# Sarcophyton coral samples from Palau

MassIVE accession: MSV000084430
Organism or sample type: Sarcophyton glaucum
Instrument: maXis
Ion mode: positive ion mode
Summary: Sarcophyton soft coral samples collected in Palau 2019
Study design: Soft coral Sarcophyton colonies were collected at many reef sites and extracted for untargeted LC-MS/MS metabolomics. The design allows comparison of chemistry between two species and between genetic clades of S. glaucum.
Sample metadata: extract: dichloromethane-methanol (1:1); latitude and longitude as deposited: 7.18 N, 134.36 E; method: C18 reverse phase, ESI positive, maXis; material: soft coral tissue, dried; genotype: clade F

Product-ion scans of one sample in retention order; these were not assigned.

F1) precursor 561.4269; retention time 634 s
133.073 (1)  161.108 (1)  209.098 (1)  237.092 (1)  303.181 (1)  303.219 (1)  307.190 (3)  308.195 (1)  558.524 (1)  559.136 (1)  559.429 (4)  559.466 (5)  559.520 (8)  561.426 (100)

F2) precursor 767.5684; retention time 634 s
90.943 (2)  97.067 (1)  158.938 (3)  377.217 (2)  377.295 (1)  511.323 (38)  512.325 (9)  560.495 (1)  561.509 (1)  764.525 (1)  765.552 (2)  765.603 (2)  765.664 (1)  767.569 (100)

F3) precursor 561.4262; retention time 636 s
93.035 (1)  95.015 (2)  149.072 (1)  211.128 (2)  303.220 (1)  307.191 (7)  308.192 (2)  558.512 (1)  559.126 (2)  559.385 (4)  559.415 (3)  559.472 (5)  559.515 (8)  561.425 (100)

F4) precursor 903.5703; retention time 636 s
503.241 (10)  537.247 (12)  538.256 (32)  539.255 (13)  565.243 (30)  566.248 (13)  581.272 (12)  607.255 (18)  608.251 (9)  625.264 (100)  626.268 (41)  885.559 (24)  886.562 (18)  903.567 (100)

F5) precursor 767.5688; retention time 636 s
90.943 (1)  184.052 (1)  226.934 (1)  279.073 (1)  375.241 (1)  511.320 (33)  512.324 (7)  513.327 (1)  593.507 (1)  705.519 (1)  764.548 (1)  765.530 (1)  765.578 (1)  767.567 (100)

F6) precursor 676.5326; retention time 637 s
358.297 (12)  360.277 (13)  418.266 (6)  422.301 (37)  423.298 (9)  424.281 (23)  425.283 (4)  612.532 (24)  613.534 (10)  616.527 (17)  617.532 (6)  673.537 (19)  674.517 (13)  676.533 (100)

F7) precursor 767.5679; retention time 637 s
128.113 (1)  235.077 (1)  279.067 (1)  297.086 (1)  387.236 (1)  496.294 (1)  511.322 (33)  512.324 (12)  513.326 (2)  686.552 (1)  764.557 (1)  764.613 (1)  765.589 (2)  767.568 (100)

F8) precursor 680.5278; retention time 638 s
360.276 (12)  378.289 (4)  399.243 (8)  422.296 (5)  423.301 (7)  424.280 (30)  425.286 (6)  426.291 (7)  613.545 (7)  616.528 (34)  617.529 (12)  677.535 (33)  678.534 (16)  680.527 (100)

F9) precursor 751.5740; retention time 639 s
210.165 (1)  347.208 (1)  469.307 (2)  470.314 (1)  685.540 (1)  748.563 (1)  749.569 (1)  751.573 (100)

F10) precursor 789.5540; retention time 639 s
235.077 (3)  279.071 (9)  297.084 (7)  353.148 (2)  617.404 (3)  674.454 (2)  677.423 (6)  678.433 (2)  729.529 (9)  730.532 (4)  786.050 (2)  786.589 (18)  787.592 (13)  789.552 (100)

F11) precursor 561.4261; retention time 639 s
95.015 (2)  121.071 (3)  157.077 (2)  159.093 (2)  161.075 (2)  196.074 (9)  301.197 (2)  307.195 (9)  558.456 (3)  558.524 (3)  559.386 (4)  559.433 (4)  559.515 (16)  561.425 (100)

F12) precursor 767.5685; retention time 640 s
235.077 (4)  279.071 (10)  290.124 (3)  335.209 (7)  369.343 (4)  391.274 (3)  511.322 (32)  512.326 (7)  513.328 (3)  696.543 (4)  764.620 (5)  765.503 (4)  765.588 (18)  767.568 (100)

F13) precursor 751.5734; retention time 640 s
469.312 (3)  470.314 (1)  748.559 (1)  751.573 (100)

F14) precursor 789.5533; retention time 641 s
235.079 (2)  251.074 (2)  279.073 (13)  280.077 (2)  297.083 (7)  353.150 (2)  505.276 (2)  617.406 (5)  677.425 (5)  729.530 (11)  730.534 (4)  786.592 (16)  787.594 (9)  789.554 (100)

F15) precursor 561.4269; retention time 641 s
95.015 (3)  121.072 (1)  145.074 (2)  149.072 (2)  161.071 (1)  161.105 (1)  217.140 (1)  285.211 (1)  307.190 (13)  308.198 (3)  559.384 (2)  559.467 (3)  559.516 (8)  561.426 (100)

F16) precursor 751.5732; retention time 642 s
389.293 (1)  469.307 (3)  470.307 (1)  597.450 (2)  598.451 (1)  685.545 (1)  686.559 (1)  694.542 (2)  695.544 (1)  748.558 (1)  749.556 (2)  751.572 (100)

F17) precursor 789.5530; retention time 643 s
207.080 (2)  233.064 (3)  235.079 (3)  279.072 (14)  297.084 (8)  353.150 (3)  617.401 (5)  618.402 (3)  677.422 (4)  729.530 (8)  730.533 (5)  786.590 (14)  787.592 (9)  789.553 (100)

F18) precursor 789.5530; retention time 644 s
233.064 (4)  279.072 (17)  280.078 (2)  297.083 (10)  298.087 (2)  353.150 (3)  617.399 (3)  618.404 (2)  677.427 (3)  729.529 (12)  730.533 (5)  786.590 (8)  787.593 (8)  789.552 (100)

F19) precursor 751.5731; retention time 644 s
389.293 (4)  438.290 (2)  469.310 (3)  480.313 (3)  597.447 (3)  630.544 (2)  684.556 (4)  685.543 (6)  686.554 (2)  694.545 (10)  695.552 (3)  748.553 (15)  749.565 (7)  751.573 (100)

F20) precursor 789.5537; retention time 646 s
233.063 (7)  261.059 (3)  279.072 (29)  280.077 (5)  297.083 (29)  298.089 (4)  353.150 (4)  617.404 (3)  677.425 (5)  729.530 (11)  730.536 (5)  786.594 (6)  787.590 (6)  789.552 (100)

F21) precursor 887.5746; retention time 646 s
531.237 (10)  549.247 (7)  559.234 (7)  591.259 (100)  592.262 (39)  593.267 (7)  608.263 (13)  609.270 (45)  610.273 (17)  869.563 (10)  870.565 (7)  884.630 (8)  885.559 (7)  887.573 (25)

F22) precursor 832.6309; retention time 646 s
224.180 (1)  226.932 (1)  321.154 (1)  343.215 (1)  404.342 (1)  523.223 (1)  541.244 (1)  632.274 (1)  694.538 (2)  719.479 (2)  765.574 (1)  829.648 (2)  830.613 (3)  832.633 (100)

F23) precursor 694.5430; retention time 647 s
329.235 (1)  358.292 (1)  374.292 (12)  375.294 (2)  423.266 (1)  438.295 (32)  439.298 (10)  440.298 (3)  630.543 (25)  631.546 (9)  632.546 (2)  691.518 (9)  692.521 (5)  694.542 (100)

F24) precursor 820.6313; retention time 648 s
348.133 (1)  496.321 (1)  753.555 (1)  818.622 (1)  818.660 (1)  820.632 (100)

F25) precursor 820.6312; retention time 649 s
753.553 (1)  817.575 (1)  817.624 (1)  818.646 (1)  820.632 (100)

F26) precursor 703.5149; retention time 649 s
286.131 (1)  304.141 (1)  322.156 (2)  350.149 (2)  434.282 (2)  462.281 (1)  479.258 (4)  480.263 (1)  591.386 (17)  592.388 (6)  593.395 (1)  700.562 (2)  701.570 (1)  703.514 (100)

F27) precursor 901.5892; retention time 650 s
531.237 (20)  563.261 (11)  591.259 (100)  592.265 (43)  593.274 (11)  607.256 (16)  609.234 (12)  622.276 (13)  623.283 (28)  624.280 (14)  625.267 (19)  627.243 (12)  869.558 (21)  901.590 (41)

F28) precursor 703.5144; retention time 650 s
286.131 (1)  304.140 (1)  322.155 (1)  350.149 (1)  434.288 (1)  461.250 (1)  462.279 (1)  479.257 (4)  480.264 (1)  591.385 (15)  592.389 (5)  593.394 (1)  701.552 (1)  703.514 (100)

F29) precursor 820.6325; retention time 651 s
181.029 (1)  196.152 (1)  348.135 (3)  349.135 (1)  517.384 (2)  586.517 (1)  635.538 (1)  752.547 (2)  753.554 (1)  759.537 (1)  817.618 (2)  818.601 (3)  818.662 (3)  820.631 (100)

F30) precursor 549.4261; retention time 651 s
93.036 (5)  135.092 (6)  262.236 (22)  263.244 (11)  280.253 (5)  290.227 (5)  296.326 (6)  307.190 (6)  546.450 (7)  546.500 (12)  547.289 (5)  547.443 (5)  547.504 (15)  549.426 (100)

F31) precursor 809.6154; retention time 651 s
158.939 (1)  527.355 (1)  806.614 (1)  807.620 (1)  809.616 (100)

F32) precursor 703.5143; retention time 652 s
286.129 (1)  304.141 (1)  322.151 (2)  350.151 (2)  367.131 (1)  434.284 (1)  462.281 (1)  479.259 (3)  480.263 (1)  591.387 (16)  592.392 (6)  593.394 (2)  701.571 (2)  703.514 (100)

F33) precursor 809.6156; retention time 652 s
527.357 (1)  806.614 (1)  809.617 (100)

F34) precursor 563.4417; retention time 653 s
105.038 (6)  119.055 (10)  121.072 (5)  133.073 (6)  147.090 (4)  161.108 (39)  162.112 (5)  187.127 (4)  189.143 (6)  262.237 (14)  307.190 (85)  308.193 (14)  560.521 (4)  563.442 (100)

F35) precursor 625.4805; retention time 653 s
309.206 (61)  310.210 (12)  369.230 (6)  370.235 (3)  393.962 (4)  455.980 (4)  477.982 (3)  540.004 (17)  558.014 (4)  565.455 (10)  566.460 (4)  622.030 (100)  623.031 (25)  625.484 (4)

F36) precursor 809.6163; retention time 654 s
527.353 (1)  809.616 (100)

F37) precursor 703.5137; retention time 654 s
147.092 (1)  286.141 (1)  350.149 (1)  409.394 (1)  462.269 (1)  479.258 (3)  480.265 (1)  517.312 (1)  564.446 (2)  591.386 (16)  592.391 (5)  593.389 (1)  701.568 (4)  703.514 (100)

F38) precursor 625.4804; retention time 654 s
279.216 (3)  309.205 (47)  310.210 (9)  369.228 (5)  393.964 (3)  477.985 (6)  540.000 (12)  541.007 (3)  558.015 (4)  565.454 (9)  566.463 (4)  622.029 (100)  623.032 (28)  625.483 (4)

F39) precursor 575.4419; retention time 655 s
95.013 (3)  173.071 (2)  196.075 (7)  210.089 (5)  291.214 (2)  307.191 (6)  308.197 (3)  317.197 (4)  331.249 (2)  383.326 (2)  572.474 (4)  573.452 (5)  573.483 (5)  575.442 (100)

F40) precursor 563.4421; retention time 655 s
105.039 (3)  107.054 (2)  119.055 (9)  121.071 (4)  133.073 (6)  145.074 (3)  147.090 (3)  159.090 (2)  161.108 (20)  189.141 (3)  307.190 (44)  308.195 (8)  560.520 (3)  563.441 (100)

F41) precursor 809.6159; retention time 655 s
224.181 (1)  527.353 (2)  528.355 (1)  563.442 (1)  583.258 (1)  584.256 (1)  753.581 (1)  754.611 (1)  767.553 (1)  806.624 (2)  806.692 (1)  807.580 (1)  807.652 (1)  809.615 (100)

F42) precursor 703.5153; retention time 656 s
416.248 (3)  444.295 (3)  479.259 (3)  495.264 (3)  551.324 (4)  563.445 (8)  564.448 (32)  565.449 (10)  591.387 (17)  592.384 (4)  607.388 (5)  663.452 (4)  701.574 (38)  703.514 (100)

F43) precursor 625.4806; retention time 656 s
308.282 (3)  309.209 (5)  393.962 (3)  455.979 (3)  475.990 (4)  477.984 (6)  540.005 (14)  558.013 (5)  563.444 (5)  564.445 (5)  565.455 (4)  622.028 (100)  623.032 (25)  625.483 (3)

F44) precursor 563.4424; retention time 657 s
93.036 (1)  105.038 (1)  119.055 (1)  121.072 (1)  133.074 (1)  161.109 (1)  211.127 (1)  307.192 (16)  308.192 (4)  325.205 (1)  560.514 (1)  561.363 (1)  561.435 (1)  563.442 (100)

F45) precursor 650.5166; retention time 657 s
330.265 (9)  331.269 (4)  332.282 (2)  394.267 (30)  395.270 (5)  563.442 (6)  564.445 (3)  582.443 (2)  586.515 (34)  587.519 (16)  588.527 (3)  647.444 (3)  647.547 (2)  650.516 (100)

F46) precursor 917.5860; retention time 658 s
503.242 (10)  521.255 (8)  552.269 (14)  565.243 (11)  579.259 (40)  580.264 (19)  606.250 (8)  607.255 (32)  608.257 (9)  639.281 (74)  640.284 (32)  885.558 (45)  886.560 (30)  917.586 (100)

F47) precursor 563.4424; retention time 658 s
93.036 (1)  107.054 (1)  119.057 (1)  121.072 (2)  147.091 (1)  161.108 (2)  162.114 (1)  267.197 (1)  307.191 (22)  308.195 (5)  309.199 (1)  560.521 (1)  561.393 (1)  563.442 (100)

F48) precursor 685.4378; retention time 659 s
685.437 (100)

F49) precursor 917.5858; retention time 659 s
552.270 (13)  565.243 (13)  579.260 (43)  580.265 (21)  606.246 (9)  607.255 (29)  608.256 (10)  639.282 (80)  640.286 (28)  799.557 (9)  885.559 (42)  886.560 (26)  887.562 (9)  917.586 (100)

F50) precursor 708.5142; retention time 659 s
439.198 (15)  440.202 (5)  495.263 (88)  496.266 (29)  497.271 (4)  551.327 (100)  552.330 (37)  553.333 (7)  607.392 (97)  608.394 (47)  609.397 (9)  663.455 (82)  664.459 (37)  665.458 (9)

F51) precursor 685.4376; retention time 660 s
685.437 (100)

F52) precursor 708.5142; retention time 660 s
439.198 (16)  440.200 (4)  495.263 (86)  496.266 (28)  497.271 (3)  551.327 (100)  552.330 (38)  553.333 (6)  607.391 (96)  608.395 (45)  609.397 (8)  663.455 (75)  664.458 (36)  665.460 (8)

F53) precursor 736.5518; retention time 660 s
74.059 (6)  416.308 (19)  417.312 (4)  418.322 (2)  480.308 (21)  481.311 (8)  614.546 (4)  630.542 (3)  669.543 (10)  670.547 (3)  672.554 (25)  673.558 (12)  674.562 (3)  736.555 (100)

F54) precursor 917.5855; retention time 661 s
551.259 (15)  552.268 (29)  579.257 (42)  580.262 (19)  593.239 (20)  606.250 (17)  607.252 (23)  639.284 (74)  640.288 (29)  643.276 (18)  685.433 (17)  885.558 (37)  886.560 (21)  917.587 (100)

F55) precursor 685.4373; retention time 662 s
685.437 (100)

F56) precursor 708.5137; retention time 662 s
439.197 (15)  440.203 (4)  495.262 (86)  496.265 (25)  497.270 (4)  551.326 (100)  552.330 (38)  553.333 (7)  607.390 (93)  608.394 (41)  609.397 (7)  663.454 (74)  664.457 (35)  665.460 (8)

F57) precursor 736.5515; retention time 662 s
74.060 (5)  416.306 (14)  417.309 (4)  418.318 (2)  480.308 (22)  481.310 (7)  614.548 (3)  630.543 (2)  669.544 (10)  670.548 (4)  672.555 (26)  673.558 (10)  674.560 (2)  736.555 (100)

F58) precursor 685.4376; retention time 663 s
685.437 (100)

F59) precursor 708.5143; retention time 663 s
439.197 (16)  440.200 (6)  452.307 (7)  495.262 (100)  496.265 (26)  551.326 (97)  552.329 (46)  553.332 (10)  607.391 (96)  608.393 (41)  609.394 (7)  663.454 (78)  664.456 (41)  665.459 (9)

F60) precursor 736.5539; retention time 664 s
74.060 (2)  416.306 (15)  417.311 (5)  418.318 (3)  480.308 (30)  481.310 (8)  614.545 (3)  630.546 (2)  669.543 (19)  670.547 (10)  672.554 (27)  673.558 (15)  674.562 (3)  736.555 (100)
